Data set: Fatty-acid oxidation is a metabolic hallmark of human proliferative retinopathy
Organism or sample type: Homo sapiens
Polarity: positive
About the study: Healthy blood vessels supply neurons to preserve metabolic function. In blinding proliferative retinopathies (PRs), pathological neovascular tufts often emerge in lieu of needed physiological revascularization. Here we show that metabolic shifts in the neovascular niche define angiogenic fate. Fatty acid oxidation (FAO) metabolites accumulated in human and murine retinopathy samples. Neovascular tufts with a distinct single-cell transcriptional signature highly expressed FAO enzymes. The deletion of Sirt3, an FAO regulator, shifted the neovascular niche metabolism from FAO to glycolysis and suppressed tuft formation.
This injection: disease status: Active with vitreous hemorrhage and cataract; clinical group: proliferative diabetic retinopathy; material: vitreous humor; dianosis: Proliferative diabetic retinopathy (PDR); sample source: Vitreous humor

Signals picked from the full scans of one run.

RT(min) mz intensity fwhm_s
7.65 394.874 1.3e5 2
7.65 152.022 1.2e5 3
7.66 258.899 8.5e5 12
7.66 231.989 1.9e5 9
7.66 410.848 1.2e5 2
7.66 494.810 1.1e5 3
7.66 569.221 5.1e5 4
7.66 260.186 2.7e5 4
7.66 342.861 1.2e5 10
7.67 195.977 5.6e5 2
7.67 510.784 2.2e5 6
7.67 645.132 1.2e5 3
7.68 277.105 1.2e5 7
7.69 190.912 1.8e6 5
7.69 181.962 1.0e6 2
7.69 442.796 9.2e5 4
7.69 358.835 6.2e5 4
7.69 118.123 4.5e5 4
7.69 126.921 2.1e5 4
7.69 174.896 1.4e5 6
7.69 79.990 1.2e5 5
7.69 462.766 1.2e5 3
7.69 710.654 1.2e5 3
7.70 458.770 1.7e6 3
7.70 542.731 1.5e6 3
7.70 526.758 7.9e5 4
7.70 374.809 6.2e5 3
7.70 106.050 5.8e5 2
7.70 212.852 4.1e5 5
7.70 294.843 3.6e5 4
7.70 210.882 2.5e5 4
7.70 426.822 2.3e5 6
7.70 626.693 2.3e5 3
7.70 546.727 2.0e5 3
7.70 610.719 2.0e5 4
7.70 252.045 1.9e5 5
7.70 694.680 1.6e5 4
7.70 363.900 1.3e5 4
7.70 628.691 1.3e5 3
7.70 794.615 1.2e5 3
7.70 279.939 1.2e5 4
7.70 112.896 1.1e5 5
7.71 195.977 1.2e6 5
7.71 233.079 1.4e5 9
7.71 255.063 1.1e5 8
7.72 349.884 2.4e5 4
7.72 124.076 1.4e5 5
7.72 364.061 1.1e5 4
7.73 120.066 5.8e5 6
7.73 265.923 2.5e5 4
7.73 613.247 1.6e5 4
7.73 88.039 1.5e5 5
7.73 592.318 1.4e5 4
7.73 102.055 1.4e5 7
7.73 333.910 1.4e5 5
7.73 321.131 1.3e5 7
7.73 106.050 9.5e5 4
7.73 165.988 3.0e5 5
7.73 167.074 2.9e5 4
7.73 562.327 2.2e5 4
7.73 212.842 1.9e5 4
7.73 180.003 1.4e5 7
7.75 130.086 2.5e5 7
7.76 324.096 7.5e5 5
7.76 116.107 6.5e5 4
7.76 387.140 1.1e5 6
7.77 286.140 3.4e5 5
7.77 140.071 2.0e5 5
7.77 88.112 1.9e5 5
7.78 266.139 6.6e5 4
7.78 217.107 6.2e5 2
7.78 102.128 5.9e5 24
7.78 266.152 3.0e5 10
7.79 150.077 1.9e5 2
7.80 115.087 4.3e5 4
7.80 208.154 2.5e5 34
7.80 304.102 2.7e5 4
7.81 150.112 6.2e5 4
7.81 188.068 1.8e5 4
7.81 246.074 1.8e5 4
7.81 137.069 1.4e5 4
7.82 172.094 1.6e5 4
7.83 149.023 6.8e5 45
7.83 123.055 5.5e5 5
7.83 255.097 4.3e5 4
7.83 182.081 2.1e5 5
7.83 164.128 1.9e5 6
7.84 330.227 1.6e5 4
7.84 249.928 1.6e5 4
7.84 104.107 1.5e5 6
7.84 288.123 1.3e5 4
7.85 301.942 5.2e5 5
7.85 534.296 3.7e5 4
7.85 317.916 3.4e5 5
7.85 496.340 3.2e5 4
7.85 233.954 1.3e5 5
7.85 162.076 1.3e5 5
7.86 149.993 1.8e6 5
7.86 360.958 4.3e5 4
7.86 276.996 3.1e5 4
7.86 564.286 2.4e5 5
7.86 292.970 1.6e5 4
7.86 518.322 1.3e5 4
7.87 134.019 1.4e6 5
7.87 344.984 1.2e6 4
7.87 329.010 1.2e6 4
7.87 372.052 3.3e5 4
7.87 261.022 3.2e5 4
7.87 388.026 2.5e5 3
7.87 245.049 1.9e5 4
7.87 154.097 1.7e5 4
7.87 313.036 4.9e5 4
7.87 356.078 2.2e5 3
7.88 285.968 5.1e5 6
7.88 578.265 1.2e5 5
7.89 146.117 8.0e5 4
7.89 318.191 2.3e5 4
7.90 245.053 6.1e5 4
7.90 269.994 2.4e5 6
7.90 304.212 1.8e5 4
7.91 145.133 1.4e5 4
7.92 84.911 6.6e5 5
7.92 162.149 1.6e5 4
7.92 241.204 1.4e5 5
7.93 86.909 2.6e5 5
7.93 262.069 1.4e5 6
7.94 102.091 2.2e5 7
7.94 100.076 9.9e5 9
7.94 144.982 8.6e5 12
7.94 242.925 4.3e5 8
7.94 134.081 2.2e5 5
7.95 132.065 6.1e5 5
7.96 304.175 4.8e5 4
7.96 151.951 2.2e5 4
7.96 74.097 1.2e5 3
7.97 110.060 1.3e6 5
7.97 116.107 1.0e6 2
7.97 118.065 6.8e5 19
7.97 120.003 1.8e5 5
7.97 135.977 1.5e5 4
7.97 76.039 1.2e5 5
7.98 171.149 1.8e6 18
7.98 608.312 6.4e5 5
7.98 622.292 4.5e5 5
7.99 146.081 1.6e6 2
7.99 217.107 6.5e5 17
7.99 226.951 4.5e5 8
8.00 116.107 1.3e6 3
8.00 90.091 7.5e5 4
8.00 208.973 4.6e5 4
8.00 90.977 2.0e5 10
8.01 171.149 1.7e6 10
8.01 192.999 4.3e5 4
8.01 158.964 1.6e5 8
8.01 130.050 1.3e6 2
8.01 244.154 8.7e5 4
8.01 144.982 8.4e5 3
8.01 133.061 7.9e5 6
8.01 177.025 3.3e5 5
8.01 155.081 2.2e5 4
8.01 87.055 1.6e5 10
8.02 114.091 1.8e6 3
8.03 222.988 1.6e6 10
8.03 427.079 3.9e5 3
8.03 443.053 2.9e5 3
8.03 327.015 1.9e5 2
8.03 184.037 1.9e5 4
8.03 122.096 1.9e5 6
8.03 342.989 1.3e5 3
8.03 158.092 1.3e5 4
8.03 361.050 1.2e5 3
8.04 152.032 9.9e5 2
8.04 168.063 4.6e5 3
8.04 513.127 3.3e5 3
8.04 529.101 2.2e5 3
8.04 345.076 1.5e5 3
8.04 595.130 1.3e5 2
8.05 167.022 7.6e5 2
8.05 224.986 1.9e5 10
8.06 101.071 1.2e6 2
8.06 559.090 6.8e5 6
8.06 391.039 6.2e5 7
8.06 727.141 3.4e5 6
8.06 712.171 2.4e5 7
8.06 155.043 1.4e5 7
8.06 619.155 1.2e5 3
8.07 106.086 1.4e6 2
8.07 377.063 1.5e5 7
8.07 535.129 1.2e5 4
8.07 184.097 1.2e5 3
8.08 375.065 1.6e6 7
8.08 168.006 7.6e5 5
8.08 705.149 3.1e5 6
8.08 186.029 2.1e5 5
8.08 242.022 1.4e5 6
8.08 241.116 1.2e5 3
8.08 304.175 7.1e5 5
8.08 148.073 6.3e5 4
8.08 171.076 6.3e5 5
8.08 231.145 5.7e5 4
